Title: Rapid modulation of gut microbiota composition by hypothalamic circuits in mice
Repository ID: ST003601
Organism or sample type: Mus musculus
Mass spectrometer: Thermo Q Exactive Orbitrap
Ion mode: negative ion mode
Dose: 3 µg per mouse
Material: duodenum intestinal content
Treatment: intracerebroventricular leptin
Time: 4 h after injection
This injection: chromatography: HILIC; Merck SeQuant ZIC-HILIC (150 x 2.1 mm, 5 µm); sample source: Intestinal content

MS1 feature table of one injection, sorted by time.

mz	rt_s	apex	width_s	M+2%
114.057	1540	2.3e5	13	-
113.001	1540	2.3e5	19	-
99.010	1540	2.1e5	26	-
192.067	1540	2.0e5	19	-
90.994	1540	1.9e5	26	-
190.055	1540	1.9e5	10	-
122.026	1540	1.8e5	19	-
160.063	1540	1.8e5	19	-
103.005	1540	1.8e5	10	-
125.026	1540	1.7e5	19	-
160.045	1540	1.7e5	16	-
173.010	1540	1.7e5	13	-
159.067	1540	1.6e5	16	-
74.025	1540	1.6e5	29	-
163.041	1540	1.5e5	23	-
174.042	1540	1.4e5	19	-
183.006	1540	1.4e5	23	-
173.094	1540	1.3e5	19	-
239.078	1540	1.3e5	23	-
248.078	1540	1.2e5	23	-
137.026	1540	1.2e5	36	-
155.875	1540	1.1e5	26	-
173.083	1540	1.0e5	23	-
125.874	1540	9.7e4	29	-
289.068	1540	9.6e4	36	-
236.005	1540	9.0e4	29	-
90.986	1540	8.9e4	23	-
171.079	1540	8.7e4	32	-
91.991	1540	8.0e4	248	-
84.010	1540	7.7e4	61	-
124.042	1540	7.3e4	42	-
114.021	1540	7.0e4	26	-
192.035	1540	6.5e4	23	-
157.052	1540	5.8e4	36	-
84.944	1540	5.6e4	52	-
283.264	1540	4.3e4	32	-
84.991	1540	4.2e4	23	-
199.073	1540	2.9e4	29	-
225.062	1543	8.5e5	55	-
158.848	1543	8.1e5	48	-
164.073	1543	5.9e5	19	-
259.816	1543	5.3e5	26	-
145.063	1543	5.0e5	26	-
151.027	1543	4.5e5	80	-
148.045	1543	4.3e5	23	-
104.036	1543	4.0e5	19	-
179.057	1543	3.2e5	13	-
201.803	1543	3.1e5	19	-
101.026	1543	2.7e5	19	-
123.063	1543	2.5e5	16	-
159.079	1543	2.0e5	16	-
170.872	1543	1.7e5	132	-
256.822	1543	1.5e5	23	-
219.846	1543	1.1e5	32	-
258.819	1543	1.1e5	23	-
224.828	1543	1.0e5	48	-
228.983	1543	1.0e5	23	-
221.843	1543	9.9e4	23	-
131.047	1543	9.1e4	42	-
154.059	1543	8.5e4	13	-
143.036	1543	8.0e4	32	-
253.827	1543	7.8e4	74	-
183.849	1543	7.1e4	61	-
156.068	1543	6.7e4	26	-
189.871	1543	6.7e4	155	-
185.094	1543	5.9e4	29	-
174.830	1543	5.9e4	61	-
118.932	1543	5.8e4	32	-
243.062	1543	5.7e4	26	-
144.047	1543	5.2e4	42	-
450.286	1543	5.1e4	71	-
223.900	1543	5.0e4	42	-
311.223	1543	4.9e4	35	-
139.874	1543	4.6e4	42	-
155.047	1543	4.4e4	71	-
220.927	1543	3.4e4	23	-
170.834	1546	2.1e5	138	-
222.830	1546	8.0e4	58	-
261.813	1546	5.2e4	71	-
141.032	1546	4.8e4	55	-
118.006	1546	4.8e4	36	-
310.932	1546	4.6e4	138	-
325.239	1546	4.2e4	64	-
363.835	1546	3.4e4	26	-
141.869	1549	4.5e5	222	-
91.015	1549	1.7e5	23	-
157.884	1549	9.3e4	132	-
112.042	1549	5.7e4	52	-
130.063	1549	4.4e4	39	-
185.846	1549	4.4e4	74	-
266.925	1549	4.1e4	48	-
265.877	1549	3.9e4	180	-
180.016	1549	3.1e4	29	-
185.867	1553	8.7e5	228	-
161.877	1553	7.0e5	219	-
312.095	1553	4.1e5	1003	-
209.950	1553	1.6e5	142	-
182.998	1553	1.6e5	77	-
279.233	1553	1.5e5	203	-
168.837	1553	1.4e5	135	-
88.005	1553	6.3e4	267	-
145.863	1553	5.8e4	55	-
153.032	1553	5.1e4	116	-
117.057	1553	4.9e4	106	-
282.841	1553	4.9e4	48	-
90.911	1553	3.7e4	42	-
160.042	1553	3.1e4	74	-
269.088	1553	3.0e4	42	-
193.854	1553	2.9e4	23	-
189.932	1556	1.1e5	276	-
170.945	1556	6.4e4	151	-
255.922	1556	4.1e4	51	-
135.052	1559	6.0e4	39	-
453.286	1559	5.9e4	203	-
326.904	1559	4.8e4	100	-
187.871	1562	9.3e4	77	-
190.856	1562	4.2e4	61	-
90.981	1566	3.3e5	26	-
86.000	1569	3.3e5	122	-
143.866	1569	2.7e5	212	-
159.973	1569	7.4e4	177	-
235.926	1569	6.2e4	96	-
136.053	1569	3.2e4	64	-
68.996	1572	4.9e5	29	-
260.916	1572	3.0e4	38	-
187.874	1575	9.0e4	84	-
129.033	1575	5.4e4	77	-
282.941	1575	3.2e4	22	-
271.227	1575	3.1e4	19	-
190.860	1578	2.4e5	203	-
146.973	1578	8.4e4	216	-
187.935	1578	6.5e4	193	-
156.068	1578	5.3e4	19	-
144.047	1578	5.0e4	122	-
265.951	1578	3.7e4	32	-
162.895	1578	3.4e4	58	-
188.862	1582	3.6e5	228	-
295.228	1582	4.9e4	77	-
169.063	1582	2.5e4	19	-
83.026	1585	1.5e5	277	-
266.925	1585	4.9e4	26	-
238.932	1585	4.3e4	35	-
199.850	1585	4.1e4	22	-
160.042	1585	3.7e4	26	-
191.863	1588	5.0e4	42	-
666.163	1588	2.9e4	64	-
68.996	1591	5.6e5	16	-
91.028	1591	4.2e5	38	-
265.851	1591	7.6e4	99	-
220.874	1591	7.4e4	138	-
165.032	1591	4.4e4	22	-
154.999	1591	3.2e4	45	-
124.892	1594	9.3e4	67	-
203.937	1594	7.9e4	138	-
248.887	1594	5.0e4	132	-
243.062	1594	4.7e4	38	-
376.876	1594	4.0e4	45	-
303.083	1598	1.4e5	399	-
315.834	1598	1.2e5	103	-
162.057	1598	4.5e4	90	-
182.923	1598	3.9e4	74	-
236.954	1598	3.6e4	19	-
197.890	1601	2.0e5	244	-
194.104	1601	1.0e5	35	-
90.986	1601	5.7e4	29	-
267.848	1601	5.3e4	45	-
282.841	1601	4.2e4	38	-
327.095	1601	4.1e4	26	-
148.981	1601	3.7e4	54	-
143.073	1601	3.1e4	35	-
90.981	1604	3.6e5	48	-
213.917	1604	4.1e4	77	-
317.831	1607	1.0e5	64	-
313.098	1607	5.7e4	348	-
137.047	1607	3.6e4	42	-
182.998	1610	1.9e5	113	-
92.011	1610	8.3e4	35	-
320.842	1610	5.5e4	129	-
154.929	1610	4.8e4	193	-
265.912	1610	3.7e4	19	-
269.088	1610	3.7e4	22	-
160.917	1610	3.1e4	45	-
145.951	1614	6.8e4	270	-
182.978	1614	6.7e4	16	-
90.988	1614	6.1e4	93	-
194.083	1614	5.3e4	161	-
182.983	1617	2.4e5	112	-
116.930	1617	2.0e5	267	-
157.977	1617	1.8e5	190	-
172.959	1617	9.7e4	158	-
240.911	1617	8.4e4	87	-
304.236	1617	5.0e4	113	-
191.930	1617	3.5e4	29	-
226.120	1617	3.3e4	209	-
130.994	1617	3.1e4	35	-
322.839	1620	6.4e4	113	-
182.981	1623	1.5e5	109	-
147.964	1623	1.0e5	292	-
146.974	1623	7.4e4	19	-
68.996	1626	5.7e5	19	-
363.835	1626	6.4e4	51	-
115.041	1626	5.3e4	29	-
237.951	1626	4.3e4	39	-
376.877	1626	4.2e4	97	-
173.058	1626	3.1e4	32	-
292.896	1626	2.8e4	64	-
91.028	1630	3.5e5	51	-
126.882	1630	7.1e4	68	-
214.954	1630	4.4e4	48	-
325.184	1630	4.3e4	19	-
235.954	1633	3.5e5	180	-
63.993	1633	1.0e5	228	-
187.872	1633	9.1e4	26	-
90.986	1633	7.7e4	58	-
236.954	1633	4.4e4	109	-
182.923	1633	4.1e4	74	-
459.857	1633	3.6e4	39	-
136.896	1633	3.5e4	51	-
232.046	1633	2.9e4	26	-
176.039	1633	2.9e4	55	-
157.873	1633	2.7e4	32	-
144.043	1633	2.5e4	29	-
374.880	1636	1.1e5	135	-
401.899	1636	1.0e5	113	-
172.869	1636	9.8e4	148	-
347.861	1636	8.4e4	151	-
187.874	1636	6.1e4	52	-
132.068	1636	5.2e4	74	-
181.901	1636	4.6e4	26	-
233.930	1636	3.1e4	16	-
62.001	1636	2.9e4	61	-
180.901	1639	1.6e5	273	-
220.927	1639	5.4e4	180	-
193.855	1639	4.4e4	125	-
183.899	1639	4.0e4	74	-
113.026	1639	4.0e4	23	-
162.057	1642	3.3e4	32	-
125.026	1642	2.8e4	45	-
145.863	1646	4.3e4	96	-
156.068	1646	3.9e4	16	-
85.005	1649	2.6e4	23	-
68.996	1652	6.5e5	20	-
186.865	1652	1.1e5	238	-
91.013	1652	9.9e4	32	-
136.911	1652	7.7e4	32	-
467.301	1652	6.9e4	39	-
183.005	1652	6.7e4	80	-
417.873	1652	6.5e4	145	-
142.983	1652	6.1e4	97	-
229.938	1652	5.8e4	183	-
325.238	1652	3.1e4	52	-
293.823	1652	2.4e4	29	-
182.997	1659	2.3e5	100	-
146.973	1659	9.1e4	122	-
349.858	1659	6.1e4	119	-
390.854	1659	5.2e4	148	-
194.925	1659	3.0e4	55	-
152.987	1659	2.6e4	19	-
90.981	1662	2.9e5	97	-
316.921	1662	2.7e5	183	-
112.991	1662	6.3e4	26	-
192.856	1662	4.7e4	116	-
96.923	1662	3.7e4	32	-
160.880	1662	3.7e4	125	-
243.062	1662	3.6e4	29	-
255.010	1662	3.0e4	39	-
267.848	1662	3.0e4	16	-
243.010	1662	2.7e4	19	-
182.898	1665	6.0e4	55	-
165.057	1665	3.2e4	39	-
201.125	1668	8.1e4	32	-
187.943	1668	7.5e4	209	-
316.910	1668	4.3e4	222	-
236.005	1668	4.3e4	83	-
181.948	1672	8.6e4	206	-
291.899	1672	8.5e4	55	-
147.971	1672	5.5e4	109	-
204.933	1672	4.4e4	106	-
365.832	1672	4.2e4	32	-
266.914	1672	2.9e4	26	-
231.944	1675	7.5e5	199	-
231.932	1675	7.2e5	251	-
248.922	1675	6.6e5	199	-
90.982	1675	1.7e5	16	-
218.877	1675	1.6e5	161	-
264.880	1675	8.3e4	180	-
232.932	1675	7.7e4	122	-
235.865	1675	7.7e4	81	-
262.937	1675	4.7e4	58	-
92.035	1675	4.3e4	45	-
113.026	1675	4.2e4	32	-
229.156	1675	4.0e4	35	-
338.813	1675	3.8e4	26	-
280.854	1675	3.7e4	170	-
295.820	1675	3.6e4	81	-
258.943	1675	3.4e4	19	-
229.088	1675	3.2e4	32	-
160.042	1675	2.7e4	26	-
247.917	1678	1.4e5	167	-
162.057	1678	4.5e4	128	-
168.982	1678	4.0e4	23	-
154.016	1678	3.7e4	103	-
307.873	1678	3.4e4	32	-
156.068	1678	3.0e4	16	-
253.827	1681	6.0e4	158	-
148.981	1681	3.6e4	80	-
253.835	1681	3.4e4	16	-
182.982	1684	3.0e5	64	-
262.883	1688	1.2e5	157	-
266.925	1688	4.3e4	90	-
195.877	1688	3.4e4	61	-
68.996	1691	7.6e5	45	-
132.869	1691	6.1e5	618	-
289.902	1691	2.3e5	161	-
208.935	1691	2.3e5	186	-
332.895	1691	1.2e5	58	-
305.876	1691	1.1e5	142	-
237.862	1691	7.4e4	119	-
336.816	1691	3.5e4	35	-
160.916	1691	2.8e4	90	-
233.930	1691	2.7e4	32	-
119.036	1694	3.5e4	71	-
251.838	1694	3.2e4	26	-
112.991	1697	6.5e4	19	-
62.985	1697	6.0e4	90	-
293.176	1697	2.6e4	22	-
219.015	1701	3.6e4	61	-
86.002	1701	3.6e4	32	-
117.057	1701	2.7e4	32	-
202.930	1704	4.0e4	87	-
134.037	1704	3.3e4	51	-
400.279	1704	2.9e4	19	-
206.922	1707	1.5e5	167	-
174.042	1707	4.2e4	90	-
181.901	1707	3.7e4	200	-
144.031	1707	3.4e4	42	-
146.973	1710	9.4e4	32	-
61.990	1710	8.7e4	22	-
160.045	1710	4.3e4	173	-
156.068	1710	4.0e4	58	-
143.036	1710	3.9e4	38	-
144.979	1710	3.2e4	45	-
286.141	1710	3.1e4	26	-
255.029	1710	2.9e4	26	-
91.027	1713	2.7e5	35	-
63.993	1713	1.2e5	22	-
183.001	1713	9.0e4	29	-
137.000	1713	4.6e4	71	-
307.873	1713	4.3e4	35	-
193.816	1713	3.6e4	45	-
121.953	1713	3.1e4	32	-
229.087	1713	3.1e4	32	-
365.832	1713	3.1e4	51	-
169.063	1713	3.0e4	67	-
86.000	1717	9.3e5	106	-
68.996	1717	8.5e5	19	-
249.922	1717	7.2e4	154	-
192.856	1717	4.2e4	38	-
266.932	1717	3.4e4	35	-
177.914	1717	3.3e4	77	-
184.074	1717	3.1e4	71	-
146.037	1717	2.8e4	42	-
312.172	1717	2.8e4	32	-
306.076	1717	2.7e4	19	-
91.007	1720	8.7e5	39	-
228.985	1720	1.5e5	16	-
210.932	1720	8.8e4	161	-
278.857	1720	6.0e4	35	-
159.846	1720	5.9e4	174	-
325.239	1720	4.3e4	55	-
243.063	1720	2.9e4	74	-
135.052	1720	2.6e4	29	-
182.923	1723	5.9e4	99	-
61.975	1723	3.0e4	125	-
156.006	1726	7.4e4	103	-
228.902	1726	4.4e4	132	-
172.942	1726	4.0e4	109	-
195.812	1729	3.8e5	119	-
90.981	1729	2.5e5	51	-
199.806	1729	2.1e5	128	-
201.803	1729	5.8e4	77	-
169.835	1729	3.4e4	32	-
261.813	1729	3.2e4	67	-
183.010	1729	2.5e4	93	-
201.998	1732	3.4e4	35	-
123.021	1732	3.0e4	26	-
191.021	1732	2.8e4	45	-
297.113	1732	2.4e4	42	-
63.993	1736	1.0e5	29	-
223.900	1736	8.9e4	141	-
146.973	1736	8.1e4	23	-
138.032	1736	8.0e4	96	-
112.991	1736	7.3e4	55	-
140.011	1736	5.1e4	142	-
173.058	1736	4.4e4	87	-
246.927	1736	4.2e4	129	-
160.063	1736	3.5e4	58	-
222.896	1736	2.7e4	26	-
68.996	1739	8.7e5	23	-
182.998	1739	3.0e5	96	-
